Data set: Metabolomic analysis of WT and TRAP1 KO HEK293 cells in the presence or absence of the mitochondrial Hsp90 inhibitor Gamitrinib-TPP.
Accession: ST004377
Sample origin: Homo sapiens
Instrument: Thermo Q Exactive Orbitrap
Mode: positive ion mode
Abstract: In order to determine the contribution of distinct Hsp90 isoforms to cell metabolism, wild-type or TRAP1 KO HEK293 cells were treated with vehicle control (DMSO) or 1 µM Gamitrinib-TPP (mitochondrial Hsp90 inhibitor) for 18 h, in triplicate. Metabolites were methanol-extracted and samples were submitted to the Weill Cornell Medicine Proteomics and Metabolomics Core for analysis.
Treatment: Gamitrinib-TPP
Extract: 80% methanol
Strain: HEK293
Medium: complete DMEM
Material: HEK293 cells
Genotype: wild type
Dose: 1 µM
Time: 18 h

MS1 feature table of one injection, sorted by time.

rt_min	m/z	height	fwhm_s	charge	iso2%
12.38	280.103	7.2e4	20	-	-
12.38	97.040	6.4e4	442	-	-
12.38	703.162	5.9e4	12	-	-
12.38	128.143	5.4e4	436	-	-
12.38	716.063	4.8e4	11	-	-
12.38	155.082	2.5e4	202	-	-
12.38	353.062	2.2e4	13	-	-
12.38	140.071	2.1e4	20	-	-
12.38	235.080	2.1e4	7	-	-
12.38	107.070	1.9e4	20	-	-
12.38	450.127	1.6e4	6	-	-
12.40	249.999	1.6e5	20	-	-
12.40	645.146	1.5e5	12	1	-
12.40	483.046	1.2e5	16	-	-
12.40	467.043	1.1e5	16	-	-
12.40	681.179	8.7e4	11	-	-
12.40	235.028	7.6e4	20	1	-
12.40	176.055	7.6e4	15	-	-
12.40	508.100	6.9e4	14	-	-
12.40	465.111	6.7e4	11	-	-
12.40	315.059	6.6e4	12	-	-
12.40	191.066	6.1e4	19	-	-
12.40	325.043	5.0e4	17	-	-
12.40	667.127	4.2e4	10	-	-
12.40	94.053	4.0e4	94	-	-
12.40	343.164	3.5e4	9	-	-
12.40	508.171	3.5e4	10	-	-
12.40	188.128	3.2e4	432	-	-
12.40	250.092	2.5e4	7	-	-
12.40	153.102	2.4e4	62	-	-
12.40	88.021	2.3e4	12	-	-
12.40	291.119	2.1e4	39	-	-
12.40	672.068	2.0e4	9	-	-
12.40	125.082	1.8e4	25	-	-
12.40	222.112	1.7e4	14	-	-
12.42	212.057	1.4e5	13	-	-
12.42	257.042	9.8e4	16	-	-
12.42	519.127	9.8e4	16	-	-
12.42	224.073	7.7e4	15	-	-
12.42	452.133	7.6e4	10	-	-
12.42	275.051	6.8e4	15	-	-
12.42	122.995	5.6e4	12	-	-
12.42	856.181	4.4e4	6	-	-
12.42	172.116	4.3e4	114	-	-
12.42	316.065	3.9e4	17	-	-
12.42	170.118	3.6e4	435	-	-
12.42	868.133	3.3e4	7	-	-
12.42	761.613	2.9e4	6	-	-
12.42	108.068	2.8e4	109	-	-
12.42	306.075	2.6e4	22	-	-
12.42	172.153	2.6e4	209	-	-
12.42	284.080	2.6e4	6	-	-
12.42	173.140	2.3e4	14	-	-
12.42	293.182	2.2e4	14	-	-
12.42	87.055	2.2e4	30	-	-
12.42	153.066	2.0e4	403	-	-
12.42	171.101	1.9e4	26	-	-
12.42	700.059	1.7e4	9	-	-
12.44	195.017	2.2e5	12	-	-
12.44	343.112	8.8e4	10	-	-
12.44	276.155	7.5e4	19	-	-
12.44	676.071	5.3e4	13	-	-
12.44	123.979	4.6e4	12	-	-
12.44	166.054	4.0e4	46	-	-
12.44	207.078	3.4e4	51	-	-
12.44	645.105	3.4e4	7	-	-
12.44	117.066	3.0e4	82	-	-
12.44	449.032	3.0e4	16	-	-
12.44	878.162	3.0e4	6	-	-
12.44	869.096	2.9e4	7	-	-
12.44	239.031	2.7e4	19	-	-
12.44	216.160	2.4e4	162	-	-
12.44	70.456	2.3e4	9	-	-
12.44	245.077	2.3e4	6	-	-
12.44	127.075	1.9e4	16	-	-
12.46	290.020	2.4e5	19	-	-
12.46	845.150	2.2e5	10	1	-
12.46	325.102	1.6e5	12	-	-
12.46	395.109	9.7e4	11	-	-
12.46	461.035	6.9e4	15	-	-
12.46	678.079	6.4e4	15	-	-
12.46	175.054	5.0e4	12	-	-
12.46	337.150	4.3e4	15	-	-
12.46	756.138	3.8e4	6	-	-
12.46	337.192	3.4e4	11	-	-
12.46	223.060	3.2e4	17	-	-
12.46	167.045	3.0e4	11	-	-
12.46	160.043	2.9e4	30	-	-
12.46	405.068	2.8e4	7	-	-
12.48	867.132	1.6e5	11	-	-
12.48	194.033	1.4e5	12	-	-
12.48	394.193	1.0e5	14	-	-
12.48	282.118	6.7e4	30	-	-
12.48	241.227	5.8e4	430	-	-
12.48	447.172	5.5e4	12	-	-
12.48	170.058	4.3e4	17	-	-
12.48	415.149	4.2e4	14	-	-
12.48	139.087	4.0e4	437	-	-
12.48	133.074	3.9e4	12	-	-
12.48	207.088	3.5e4	72	-	-
12.48	441.145	3.1e4	11	-	-
12.48	179.048	3.0e4	21	-	-
12.48	667.086	2.6e4	7	-	-
12.48	84.056	2.2e4	154	-	-
12.48	400.244	1.9e4	16	-	-
12.50	639.072	1.6e5	12	1	-
12.50	850.108	5.5e4	10	-	-
12.50	249.054	5.4e4	12	-	-
12.50	340.028	5.4e4	16	-	-
12.50	520.201	4.4e4	9	-	-
12.50	227.060	4.1e4	22	-	-
12.50	97.076	4.0e4	438	-	-
12.50	165.006	3.7e4	11	-	-
12.50	889.113	3.5e4	11	-	-
12.50	244.191	3.1e4	189	-	-
12.50	872.089	3.0e4	10	-	-
12.50	174.113	2.7e4	431	-	-
12.50	217.129	2.7e4	9	-	-
12.50	278.087	2.5e4	19	-	-
12.50	127.061	2.2e4	165	-	-
12.52	262.103	2.6e5	16	1	-
12.52	291.155	2.6e5	12	1	-
12.52	235.092	1.3e5	10	-	-
12.52	194.085	8.6e4	14	-	-
12.52	324.129	8.5e4	12	-	-
12.52	199.181	5.9e4	31	-	-
12.52	296.098	5.5e4	20	-	-
12.52	466.214	4.8e4	9	-	-
12.52	324.059	4.7e4	16	-	-
12.52	124.024	3.8e4	53	-	-
12.52	520.254	3.6e4	7	-	-
12.52	167.082	3.4e4	157	-	-
12.52	202.123	3.1e4	10	-	-
12.52	198.168	3.0e4	431	-	-
12.52	215.050	2.9e4	11	-	-
12.52	231.988	2.9e4	20	-	-
12.52	147.113	2.9e4	14	-	-
12.52	225.135	2.2e4	29	-	-
12.52	127.112	2.2e4	391	-	-
12.52	332.043	2.2e4	10	-	-
12.52	221.059	1.7e4	11	-	-
12.54	819.124	2.1e5	10	1	-
12.54	615.154	1.0e5	12	1	-
12.54	389.276	6.2e4	11	-	-
12.54	178.053	6.0e4	19	-	-
12.54	491.032	5.6e4	9	-	-
12.54	510.027	4.8e4	12	-	-
12.54	228.196	3.9e4	141	-	-
12.54	320.021	3.7e4	20	-	-
12.54	249.144	2.7e4	12	-	-
12.54	245.113	2.4e4	10	-	-
12.54	416.118	2.4e4	9	-	-
12.54	390.349	2.4e4	263	-	-
12.54	187.180	2.3e4	387	-	-
12.54	150.065	2.2e4	7	-	-
12.56	335.074	9.8e4	14	-	-
12.56	256.007	9.6e4	20	-	-
12.56	661.055	5.0e4	11	-	-
12.56	253.970	4.3e4	9	-	-
12.56	596.163	4.2e4	11	-	-
12.56	616.045	3.6e4	10	-	-
12.56	273.144	2.6e4	10	-	-
12.56	189.123	2.6e4	9	-	-
12.56	244.093	2.3e4	14	-	-
12.56	277.989	2.2e4	5	-	-
12.56	159.076	2.0e4	9	-	-
12.56	224.128	2.0e4	265	-	-
12.56	129.127	1.4e4	91	-	-
12.58	422.036	1.5e5	13	-	-
12.58	841.106	1.3e5	9	1	-
12.58	863.088	7.8e4	6	-	-
12.58	128.954	6.7e4	8	-	-
12.58	830.156	3.9e4	10	-	-
12.58	472.001	3.3e4	9	-	-
12.58	471.219	3.0e4	9	-	-
12.58	145.097	2.3e4	168	-	-
12.58	102.066	1.9e4	20	-	-
12.58	213.113	1.7e4	44	-	-
12.58	146.092	1.5e4	10	-	-
12.60	450.019	2.0e5	14	-	-
12.60	407.109	1.6e5	10	1	-
12.60	405.009	7.3e4	14	-	-
12.60	350.228	5.2e4	12	-	-
12.60	331.147	2.9e4	11	-	-
12.60	239.149	2.0e4	13	-	-
12.60	206.056	2.0e4	11	-	-
12.60	140.082	2.0e4	424	-	-
12.60	174.087	1.6e4	9	-	-
12.62	367.117	1.9e5	11	1	-
12.62	652.053	1.2e5	9	-	-
12.62	164.930	5.2e4	6	-	-
12.62	646.044	3.6e4	9	-	-
12.62	411.161	3.0e4	13	-	-
12.62	193.144	2.3e4	387	-	-
12.62	250.092	2.2e4	20	-	-
12.62	668.026	1.8e4	5	-	-
12.62	173.165	1.8e4	384	-	-
12.62	202.108	1.7e4	386	-	-
12.65	247.094	1.1e5	13	-	-
12.65	353.984	8.9e4	6	-	-
12.65	332.002	7.0e4	6	-	-
12.65	381.150	3.6e4	17	-	-
12.65	222.112	1.5e4	20	-	-
12.67	379.128	9.6e4	13	-	-
12.67	499.116	6.2e4	14	-	-
12.67	438.172	4.1e4	28	-	-
12.67	728.048	2.7e4	6	-	-
12.67	265.056	1.8e4	11	-	-
12.69	144.066	2.1e5	11	1	-
12.69	168.066	1.9e5	9	-	-
12.69	126.055	1.2e5	19	-	-
12.69	706.065	1.1e5	9	1	-
12.69	233.042	7.1e4	14	-	-
12.69	169.080	3.6e4	392	-	-
12.69	529.919	3.4e4	11	-	-
12.69	449.953	2.4e4	9	-	-
12.69	176.092	1.9e4	20	-	-
12.69	127.039	1.9e4	10	-	-
12.71	243.074	1.6e5	15	-	-
12.71	551.901	3.6e4	8	-	-
12.71	182.045	2.4e4	23	-	-
12.71	293.098	2.0e4	20	-	-
12.71	244.033	1.7e4	13	-	-
12.71	255.024	1.5e4	8	-	-
12.73	221.077	8.6e4	14	-	-
12.73	371.112	4.7e4	14	-	-
12.73	253.008	4.1e4	15	-	-
12.73	124.076	2.8e4	393	-	-
12.73	469.106	2.6e4	13	-	-
12.73	204.097	2.3e4	6	-	-
12.73	394.128	2.1e4	11	-	-
12.73	140.071	1.7e4	59	-	-
12.75	248.088	1.7e5	13	-	-
12.75	263.028	6.6e4	72	-	-
12.75	434.887	2.7e4	23	-	-
12.75	430.861	2.6e4	37	-	-
12.75	539.837	2.5e4	27	-	-
12.75	440.846	2.1e4	26	-	-
12.75	171.138	2.0e4	390	-	-
12.75	638.928	1.9e4	6	-	-
12.75	104.107	1.8e4	386	-	-
12.75	125.082	1.8e4	106	-	-
12.75	114.095	1.5e4	17	-	-
12.75	202.071	1.5e4	23	-	-
12.77	540.834	1.0e5	30	-	-
12.77	531.864	7.5e4	27	-	-
12.77	134.045	7.4e4	17	-	-
12.77	357.934	6.5e4	45	-	-
12.77	658.741	5.6e4	21	-	-
12.77	414.897	5.1e4	27	-	-
12.77	239.139	5.1e4	126	-	-
12.77	116.011	4.5e4	17	-	-
12.77	203.007	4.1e4	35	-	-
12.77	231.026	3.9e4	13	-	-
12.77	75.055	3.3e4	434	-	-
12.77	161.993	2.7e4	28	-	-
12.77	316.961	2.6e4	27	-	-
12.77	213.016	2.1e4	14	-	-
12.77	279.005	2.0e4	26	-	-
12.77	418.865	2.0e4	21	-	-
12.77	395.877	1.9e4	13	-	-
12.77	556.864	1.6e4	27	-	-
12.79	144.982	1.8e5	64	-	-
12.79	573.820	9.3e4	22	-	-
12.79	146.980	8.7e4	75	-	-
12.79	414.884	8.7e4	39	1	-
12.79	218.943	5.9e4	27	-	-
12.79	556.793	5.1e4	26	-	-
12.79	140.011	4.8e4	15	-	-
12.79	98.984	3.1e4	14	-	-
12.79	218.984	3.1e4	35	-	-
12.79	373.911	3.0e4	43	-	-
12.79	653.786	2.7e4	19	-	-
12.79	256.928	2.5e4	43	-	-
12.79	233.059	2.2e4	24	-	-
12.79	680.723	2.1e4	27	-	-
12.79	507.918	2.0e4	18	-	-
12.79	642.782	2.0e4	18	-	-
12.79	637.827	1.8e4	8	-	-
12.79	157.086	1.5e4	69	-	-
12.82	400.901	9.1e4	17	-	-
12.82	654.770	8.4e4	27	-	-
12.82	514.837	5.6e4	22	-	-
12.82	300.983	4.7e4	31	-	-
12.82	816.685	3.1e4	30	-	-
12.82	399.904	2.8e4	15	-	-
12.82	620.800	2.2e4	17	-	-
12.82	153.091	1.6e4	32	-	-
12.82	727.818	1.5e4	23	-	-
12.84	353.921	2.0e5	31	-	-
12.84	196.961	7.0e4	15	-	-
12.84	454.816	6.6e4	30	-	-
12.84	396.861	5.8e4	36	-	-
12.84	557.860	5.7e4	30	-	-
12.84	476.827	5.5e4	27	-	-
12.84	536.819	5.3e4	32	-	-
12.84	417.860	4.5e4	21	-	-
12.84	439.842	4.3e4	30	-	-
12.84	811.730	3.4e4	24	-	-
12.84	680.767	2.9e4	30	-	-
12.84	311.964	2.3e4	12	-	-
12.84	179.064	1.6e4	11	-	-
12.84	718.707	1.5e4	12	-	-
12.84	610.851	1.5e4	22	-	-
12.84	176.055	1.5e4	13	-	-
12.84	612.813	1.5e4	17	-	-
12.86	578.775	9.5e4	31	-	-
12.86	493.854	4.1e4	30	-	-
12.86	629.840	3.3e4	26	-	-
12.86	392.915	2.7e4	15	-	-
12.86	120.966	2.6e4	31	-	-
12.86	413.887	2.2e4	40	-	-
12.86	409.941	2.2e4	19	-	-
12.86	150.064	2.0e4	23	-	-
12.86	200.032	2.0e4	13	-	-
12.86	148.067	1.9e4	23	-	-
12.86	732.773	1.7e4	28	-	-
12.86	86.024	1.7e4	48	-	-
12.86	169.086	1.6e4	120	-	-
12.88	260.053	3.0e4	15	-	-
12.88	282.924	2.8e4	49	-	-
12.88	294.938	2.2e4	19	-	-
12.90	323.091	5.5e4	18	-	-
12.90	671.797	3.8e4	30	-	-
12.90	697.793	2.6e4	32	-	-
12.90	251.070	2.3e4	24	-	-
12.90	181.015	1.6e4	21	-	-
12.90	274.274	1.6e4	132	-	-
12.90	146.092	1.5e4	128	-	-
12.92	206.066	1.3e5	15	-	-
12.92	498.809	7.6e4	41	-	-
12.92	248.077	3.2e4	33	-	-
12.92	492.008	2.6e4	15	-	-
12.92	656.778	2.5e4	36	-	-
12.92	782.714	2.0e4	24	-	-
12.92	418.857	1.8e4	24	-	-
12.94	460.824	2.1e5	33	-	-
12.94	243.026	1.3e5	21	-	-
12.94	676.752	6.8e4	33	-	-
12.94	476.799	4.7e4	35	-	-
12.94	482.806	4.1e4	31	-	-
12.94	416.872	2.7e4	34	-	-
12.94	436.866	2.7e4	46	-	-
12.94	410.123	2.4e4	13	-	-
12.94	838.668	2.1e4	35	-	-
12.94	724.731	2.0e4	27	-	-
12.94	87.055	1.7e4	386	-	-
12.94	183.102	1.6e4	60	-	-
12.94	135.066	1.5e4	9	-	-
12.97	283.019	7.9e4	21	-	-
12.97	242.642	7.2e4	17	2	-
12.97	278.063	4.8e4	22	-	-
12.97	600.757	3.0e4	39	-	-
12.97	634.797	2.9e4	31	-	-
12.97	600.800	2.4e4	45	-	-
12.97	450.165	1.7e4	9	-	-
12.99	580.783	2.4e4	37	-	-
12.99	778.702	2.0e4	27	-	-
13.01	291.130	6.8e4	14	-	-
13.01	230.231	1.8e4	402	-	-
13.03	338.902	7.9e4	48	-	-
13.03	324.129	4.8e4	13	-	-
13.03	698.734	3.3e4	40	-	-
13.03	702.749	3.1e4	33	-	-
13.03	584.798	2.3e4	44	-	-
13.03	168.077	2.3e4	63	-	-
13.03	638.741	2.0e4	31	-	-
13.03	561.819	1.8e4	28	-	-
13.05	358.876	2.6e5	46	1	-
13.05	261.037	8.9e4	19	-	-
13.05	562.816	5.7e4	41	-	-
13.05	596.786	1.7e4	34	-	-
13.07	436.879	3.9e4	46	-	-
13.07	736.719	1.7e4	31	-	-
13.07	678.759	1.7e4	31	-	-
13.07	107.070	1.7e4	32	-	-
13.10	558.802	3.5e4	35	-	-
13.10	250.038	1.8e4	17	-	-
13.10	362.890	1.6e4	31	-	-
13.12	367.135	1.4e5	21	1	-
13.12	460.867	4.2e4	46	-	-
13.12	397.145	3.4e4	14	-	-
13.12	622.782	3.4e4	35	-	-
13.14	240.925	2.0e5	53	-	-
13.14	313.029	6.2e4	17	-	-
13.14	219.005	4.9e4	16	-	-
13.14	424.156	3.8e4	14	-	-
13.14	256.899	3.2e4	50	-	-
13.14	464.839	2.0e4	41	-	-
13.16	273.037	1.3e5	18	-	-
13.16	237.016	3.2e4	17	-	-
13.16	534.856	2.1e4	36	-	-
13.16	374.850	2.1e4	46	-	-
13.16	384.872	2.0e4	45	-	-
13.16	618.768	1.6e4	27	-	-
13.16	354.285	1.5e4	35	-	-
13.16	106.046	1.5e4	44	-	-
13.18	305.080	1.7e5	19	1	-
13.18	322.107	4.9e4	13	-	-
13.18	291.048	4.5e4	16	-	-
